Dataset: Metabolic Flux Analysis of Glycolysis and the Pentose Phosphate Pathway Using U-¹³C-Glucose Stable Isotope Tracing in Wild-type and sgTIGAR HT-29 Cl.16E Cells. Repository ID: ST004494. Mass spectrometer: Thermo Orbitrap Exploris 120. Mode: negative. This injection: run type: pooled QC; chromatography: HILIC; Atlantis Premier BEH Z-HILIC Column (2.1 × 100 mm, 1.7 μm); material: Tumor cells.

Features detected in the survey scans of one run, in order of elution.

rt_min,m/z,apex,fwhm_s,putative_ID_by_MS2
4.11,93.0206,1.9e6,5,
4.11,149.0455,9.0e5,7,
4.12,135.0299,2.6e7,3,
4.12,75.0088,4.5e6,3,
4.12,117.0192,1.1e6,3,
4.12,136.8916,5.8e5,2,
4.12,96.0203,5.2e5,6,
4.12,105.0194,3.5e5,3,C3H5O4-
4.13,120.0316,3.8e6,7,
4.13,87.0452,1.8e6,3,
4.13,116.9286,5.0e5,9,
4.13,133.0143,4.0e5,3,C4H5O5-
4.13,131.0350,3.7e5,3,
4.13,145.0268,3.0e5,36,
4.13,124.0073,1.8e8,2,C2H7NO3S [M-H]-
4.13,88.0404,8.3e7,2,
4.13,79.9573,6.7e6,2,
4.13,125.0107,4.1e6,2,
4.13,89.0437,2.8e6,3,
4.13,89.0244,1.8e6,6,
4.13,125.0068,1.3e6,2,
4.13,112.0516,6.8e5,3,
4.13,130.0622,6.5e5,2,
4.13,125.0043,6.1e5,2,
4.13,85.0043,4.7e5,4,
4.13,106.9809,3.5e5,2,
4.13,146.0345,3.1e5,34,
4.14,118.0510,8.5e6,2,
4.14,119.0170,4.8e5,2,
4.15,74.0249,1.1e6,3,
4.15,84.9907,4.2e5,4,
4.15,96.0203,4.8e5,3,
4.15,117.0208,3.2e5,40,C4H5O4-
4.16,74.0248,4.8e6,3,
4.16,116.9725,5.6e5,2,
4.17,118.0510,9.5e6,2,
4.17,142.0202,3.7e6,5,
4.17,93.0207,1.7e6,4,
4.17,84.9907,4.0e5,4,
4.17,89.0245,3.5e5,2,
